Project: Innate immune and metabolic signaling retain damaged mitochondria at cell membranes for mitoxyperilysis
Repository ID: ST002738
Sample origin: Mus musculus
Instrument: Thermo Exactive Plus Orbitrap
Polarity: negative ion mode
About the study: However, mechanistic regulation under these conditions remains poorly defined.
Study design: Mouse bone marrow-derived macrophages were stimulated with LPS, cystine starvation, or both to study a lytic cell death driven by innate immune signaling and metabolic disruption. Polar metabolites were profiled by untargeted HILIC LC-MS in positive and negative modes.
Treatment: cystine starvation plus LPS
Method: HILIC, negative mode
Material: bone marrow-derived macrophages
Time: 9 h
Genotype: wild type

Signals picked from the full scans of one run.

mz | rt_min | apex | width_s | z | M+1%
136.0403 | 11.15 | 3.1e4 | 30 | - | -
464.3145 | 11.19 | 9.2e5 | 12 | 1 | 25
502.2701 | 11.19 | 3.5e5 | 10 | 1 | 24
353.1175 | 11.19 | 1.8e5 | 15 | - | -
286.0710 | 11.19 | 1.5e5 | 27 | - | -
390.1703 | 11.19 | 6.4e4 | 20 | - | -
367.1333 | 11.19 | 5.8e4 | 44 | - | -
389.0944 | 11.19 | 5.6e4 | 15 | - | -
275.9813 | 11.19 | 5.5e4 | 56 | - | -
162.0231 | 11.19 | 5.1e4 | 15 | - | -
265.0373 | 11.19 | 4.0e4 | 56 | - | -
582.3780 | 11.24 | 2.3e5 | 7 | - | -
188.0928 | 11.24 | 1.3e5 | 15 | - | -
450.2990 | 11.24 | 1.1e5 | 7 | - | -
220.0648 | 11.24 | 7.6e4 | 17 | - | -
379.1332 | 11.24 | 5.4e4 | 25 | - | -
295.0756 | 11.28 | 5.3e5 | 12 | - | -
556.3180 | 11.28 | 4.2e5 | 10 | 1 | 28
621.3062 | 11.28 | 3.9e5 | 12 | 1 | 35
281.0889 | 11.28 | 1.1e5 | 32 | - | -
500.2776 | 11.28 | 1.0e5 | 12 | - | -
508.3402 | 11.28 | 6.3e4 | 10 | - | -
222.9906 | 11.28 | 5.8e4 | 54 | - | -
208.0615 | 11.28 | 3.4e4 | 17 | - | -
176.0387 | 11.32 | 2.3e5 | 15 | - | -
276.9777 | 11.32 | 2.1e5 | 56 | - | -
278.9747 | 11.32 | 8.2e4 | 54 | - | -
623.3226 | 11.32 | 7.2e4 | 10 | - | -
643.2901 | 11.32 | 6.1e4 | 12 | - | -
645.3063 | 11.32 | 6.0e4 | 12 | - | -
173.0455 | 11.32 | 3.3e4 | 57 | - | -
331.0524 | 11.32 | 3.1e4 | 20 | - | -
238.0754 | 11.36 | 9.1e5 | 20 | 1 | 6
448.3067 | 11.36 | 4.3e5 | 12 | 1 | 25
213.0171 | 11.36 | 1.8e5 | 27 | - | -
241.1191 | 11.36 | 1.3e5 | 15 | - | -
234.0631 | 11.36 | 8.4e4 | 27 | - | -
461.2073 | 11.36 | 5.8e4 | 10 | - | -
484.2832 | 11.36 | 4.7e4 | 12 | - | -
190.0372 | 11.40 | 6.9e5 | 42 | 1 | 5
554.3468 | 11.40 | 1.9e5 | 7 | - | -
334.2516 | 11.40 | 1.6e5 | 12 | 1 | 20
588.2605 | 11.40 | 8.2e4 | 10 | - | -
215.0142 | 11.40 | 5.1e4 | 27 | - | -
288.0681 | 11.40 | 4.6e4 | 22 | - | -
184.0978 | 11.40 | 3.6e4 | 42 | - | -
516.3220 | 11.44 | 2.5e5 | 7 | - | -
142.0509 | 11.44 | 1.8e5 | 12 | - | -
148.0438 | 11.44 | 1.7e5 | 12 | - | -
392.1826 | 11.48 | 1.9e5 | 15 | 1 | 21
312.9080 | 11.48 | 1.1e5 | 54 | - | -
200.0385 | 11.48 | 5.3e4 | 27 | - | -
568.2685 | 11.48 | 4.8e4 | 39 | - | -
428.1592 | 11.48 | 4.0e4 | 12 | - | -
254.9384 | 11.48 | 3.5e4 | 54 | - | -
524.2987 | 11.52 | 7.9e5 | 22 | 1 | 29
595.2889 | 11.52 | 1.0e5 | 12 | 1 | 27
276.9312 | 11.52 | 6.9e4 | 47 | - | -
329.9224 | 11.52 | 4.3e4 | 44 | - | -
466.3296 | 11.52 | 3.9e4 | 10 | - | -
452.2780 | 11.57 | 3.7e5 | 12 | 1 | 24
502.2700 | 11.57 | 1.3e5 | 7 | - | -
258.9207 | 11.57 | 1.3e5 | 49 | - | -
300.9677 | 11.57 | 3.8e4 | 49 | - | -
164.8394 | 11.61 | 7.6e5 | 15 | - | -
198.9543 | 11.61 | 4.3e5 | 49 | - | -
415.1501 | 11.61 | 3.1e5 | 15 | 1 | 15
522.2830 | 11.61 | 2.3e5 | 32 | 1 | 25
330.9187 | 11.61 | 1.5e5 | 51 | 1 | 25
625.3373 | 11.61 | 8.0e4 | 15 | - | -
378.1493 | 11.61 | 7.9e4 | 12 | - | -
245.1027 | 11.61 | 3.5e4 | 17 | - | -
510.3195 | 11.61 | 3.4e4 | 10 | - | -
257.9244 | 11.61 | 3.2e4 | 44 | - | -
262.1132 | 11.65 | 2.1e5 | 10 | - | -
135.0499 | 11.65 | 1.8e5 | 15 | - | -
264.1102 | 11.65 | 1.5e5 | 10 | - | -
618.3924 | 11.65 | 1.3e5 | 7 | - | -
265.0575 | 11.65 | 1.2e5 | 27 | - | -
252.9413 | 11.65 | 9.9e4 | 51 | - | -
197.9578 | 11.65 | 8.7e4 | 49 | - | -
348.1562 | 11.65 | 7.8e4 | 12 | - | -
336.2674 | 11.65 | 7.4e4 | 12 | - | -
569.2732 | 11.65 | 6.2e4 | 12 | - | -
194.9058 | 11.65 | 5.0e4 | 83 | - | -
247.0756 | 11.65 | 4.9e4 | 51 | - | -
199.9540 | 11.65 | 4.6e4 | 42 | - | -
311.9118 | 11.65 | 4.1e4 | 29 | - | -
314.9051 | 11.65 | 4.1e4 | 51 | - | -
458.1058 | 11.65 | 3.5e4 | 12 | - | -
232.9245 | 11.65 | 3.1e4 | 47 | - | -
140.9863 | 11.69 | 2.5e5 | 169 | - | -
682.3120 | 11.69 | 1.6e5 | 12 | 1 | 36
496.2674 | 11.69 | 9.5e4 | 22 | - | -
336.1234 | 11.69 | 8.6e4 | 34 | - | -
293.1140 | 11.69 | 6.4e4 | 22 | - | -
172.0404 | 11.69 | 6.2e4 | 15 | - | -
279.1625 | 11.69 | 5.1e4 | 43 | - | -
127.0401 | 11.69 | 4.5e4 | 86 | - | -
494.2519 | 11.69 | 4.2e4 | 29 | - | -
